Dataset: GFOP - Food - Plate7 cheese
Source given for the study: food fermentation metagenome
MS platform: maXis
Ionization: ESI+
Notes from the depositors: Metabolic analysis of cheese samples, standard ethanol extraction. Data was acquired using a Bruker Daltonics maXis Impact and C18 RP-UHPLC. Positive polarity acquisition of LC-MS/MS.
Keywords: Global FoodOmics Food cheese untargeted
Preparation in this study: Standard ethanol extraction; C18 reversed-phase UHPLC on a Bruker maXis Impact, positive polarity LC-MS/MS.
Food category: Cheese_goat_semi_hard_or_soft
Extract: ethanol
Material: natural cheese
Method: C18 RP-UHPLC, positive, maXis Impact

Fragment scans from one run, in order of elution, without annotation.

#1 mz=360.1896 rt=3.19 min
'70.0657': 30
'116.0696': 51
'120.0797': 89
'121.0833': 8
'213.1215': 58
'214.1252': 5
'217.1318': 100
'218.1351': 11
'245.1265': 12
'263.1373': 26

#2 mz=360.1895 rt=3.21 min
'70.0657': 39
'116.0695': 60
'120.0798': 100
'121.0828': 8
'213.1216': 55
'214.1248': 6
'217.1318': 99
'218.1349': 10
'245.1268': 12
'263.1376': 23

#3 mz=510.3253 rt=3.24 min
'70.0656': 3
'116.0699': 8
'169.1324': 3
'171.1478': 21
'197.1264': 4
'199.1425': 27
'200.1458': 3
'213.1216': 100
'214.1248': 13
'312.1898': 4

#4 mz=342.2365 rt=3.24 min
'70.0660': 6
'86.0962': 90
'116.0695': 100
'195.1113': 37
'196.1148': 4
'199.1788': 50
'200.1819': 5
'227.1733': 9
'228.1331': 7
'229.1523': 21

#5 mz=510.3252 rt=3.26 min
'70.0657': 4
'116.0696': 10
'171.1479': 23
'172.1507': 3
'197.1270': 5
'199.1426': 25
'200.1456': 3
'213.1217': 100
'214.1248': 13
'312.1893': 3

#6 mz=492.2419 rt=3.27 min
'116.0692': 14
'136.0745': 100
'199.1060': 31
'215.1372': 19
'227.1006': 36
'233.0902': 46
'250.1169': 28
'261.0850': 25
'278.1116': 88
'279.1148': 14

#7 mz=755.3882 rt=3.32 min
'227.1010': 64
'230.1116': 100
'298.1737': 17
'326.1687': 69
'427.2160': 30
'498.2909': 16
'526.2839': 57
'527.2854': 18
'555.2743': 25
'755.3877': 19

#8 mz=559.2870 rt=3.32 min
'183.1481': 71
'200.1014': 77
'201.0890': 72
'201.0993': 70
'218.1118': 84
'229.0987': 76
'339.2003': 53
'342.1823': 98
'428.2487': 63
'559.2877': 100

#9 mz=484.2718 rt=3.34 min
'70.0657': 14
'116.0695': 17
'155.0800': 21
'159.0755': 14
'183.1476': 100
'184.1505': 13
'211.1418': 12
'240.1683': 13
'256.1269': 49
'341.2152': 39

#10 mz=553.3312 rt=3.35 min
'147.0750': 19
'183.1477': 17
'197.1250': 3
'211.1427': 26
'212.1458': 4
'227.1001': 6
'244.1269': 100
'245.1300': 11
'310.2086': 5
'553.3304': 15

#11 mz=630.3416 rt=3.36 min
'129.1014': 16
'200.1398': 12
'211.1083': 10
'227.1023': 11
'228.1327': 100
'229.1360': 12
'245.1121': 21
'327.1998': 44
'328.2020': 10
'426.2691': 12

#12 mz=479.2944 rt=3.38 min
'110.0704': 40
'138.0651': 10
'178.1331': 28
'221.1018': 7
'223.1534': 100
'224.1553': 13
'229.1532': 30
'249.0959': 12
'251.1485': 50
'252.1512': 9

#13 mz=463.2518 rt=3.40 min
'70.0657': 11
'86.0962': 7
'157.1323': 18
'182.0795': 4
'233.1263': 3
'279.1316': 100
'280.1347': 19

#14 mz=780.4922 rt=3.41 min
'244.1269': 62
'245.1305': 8
'341.2526': 10
'440.2470': 22
'441.2501': 7
'509.3773': 9
'537.3715': 29
'538.3749': 8
'553.3307': 7
'780.4913': 100

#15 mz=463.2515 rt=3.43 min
'70.0654': 14
'86.0956': 8
'129.1015': 4
'136.0746': 8
'157.1317': 17
'182.0803': 5
'213.1228': 5
'279.1313': 100
'280.1346': 17
'281.1352': 4

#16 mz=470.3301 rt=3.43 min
'70.0653': 5
'84.0805': 5
'129.1009': 30
'197.1621': 5
'224.1735': 4
'229.1525': 100
'230.1562': 13
'242.1842': 4
'342.2375': 4
'470.3279': 8

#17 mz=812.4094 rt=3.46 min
'227.1001': 37
'230.1115': 86
'314.1320': 17
'326.1681': 45
'484.2379': 21
'532.3066': 50
'555.3042': 32
'583.3046': 100
'584.3074': 31
'812.4103': 33

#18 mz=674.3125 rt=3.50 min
'183.1473': 70
'200.1010': 45
'201.0854': 47
'211.1424': 40
'218.1116': 70
'219.0776': 31
'247.0724': 34
'339.2002': 65
'344.1248': 49
'428.2476': 100

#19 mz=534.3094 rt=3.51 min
'173.1269': 30
'187.1426': 18
'201.1210': 18
'215.1362': 9
'284.1578': 13
'302.1686': 11
'374.1668': 6
'435.2547': 19
'532.3067': 100
'534.3124': 6

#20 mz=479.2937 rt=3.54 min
'110.0703': 20
'166.0594': 34
'178.1321': 11
'215.1367': 14
'223.1536': 44
'234.1212': 28
'251.1481': 100
'252.1504': 13
'272.1582': 9
'364.2307': 26

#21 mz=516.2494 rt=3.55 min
'86.0957': 7
'136.0745': 100
'137.0771': 9
'182.0797': 17
'239.1002': 10
'249.1576': 36
'263.1360': 8
'277.1523': 8
'513.2281': 16
'514.2299': 7

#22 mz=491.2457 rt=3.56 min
'70.0656': 9
'102.0544': 4
'166.0848': 7
'181.0958': 6
'201.1215': 18
'209.0901': 5
'213.1212': 4
'229.1162': 7
'263.1366': 100
'264.1397': 19

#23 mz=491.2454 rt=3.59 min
'70.0654': 14
'102.0540': 7
'116.0698': 6
'166.0853': 9
'181.0959': 7
'201.1216': 17
'213.1208': 38
'251.1184': 6
'263.1362': 100
'264.1399': 17

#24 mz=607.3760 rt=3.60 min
'169.1316': 28
'197.1264': 70
'198.1295': 8
'213.1212': 100
'214.1244': 13
'296.1941': 93
'297.1973': 16
'367.2676': 13
'395.2617': 36
'607.3759': 8

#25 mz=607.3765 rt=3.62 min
'169.1322': 28
'197.1264': 72
'198.1298': 10
'213.1211': 100
'214.1241': 13
'296.1940': 96
'297.1970': 15
'367.2665': 12
'395.2610': 37
'607.3767': 8

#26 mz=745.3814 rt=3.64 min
'155.0800': 15
'183.1472': 18
'230.1112': 100
'231.1134': 13
'240.1686': 21
'341.2154': 15
'488.2825': 42
'498.2675': 14
'516.2772': 43
'745.3812': 49

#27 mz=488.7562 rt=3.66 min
'70.0653': 36
'129.1012': 45
'136.0742': 72
'169.1319': 43
'213.1213': 64
'217.1312': 100
'226.1530': 69
'229.1528': 47
'344.1783': 43
'389.2147': 49

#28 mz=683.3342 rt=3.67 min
'131.1165': 13
'225.1209': 9
'242.1475': 68
'243.1505': 9
'261.1205': 7
'279.1313': 100
'280.1344': 16
'405.2102': 16
'442.1933': 36
'443.1965': 9

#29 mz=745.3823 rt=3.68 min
'155.0806': 18
'183.1476': 20
'229.1520': 22
'230.1113': 100
'488.2809': 31
'498.2693': 18
'516.2743': 35
'536.2822': 43
'742.3510': 21
'745.3821': 48

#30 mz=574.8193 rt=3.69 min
'110.0701': 31
'169.1318': 26
'178.1315': 15
'183.1475': 59
'211.1417': 76
'223.1534': 100
'230.1117': 16
'251.1481': 84
'326.2043': 40
'461.2833': 18
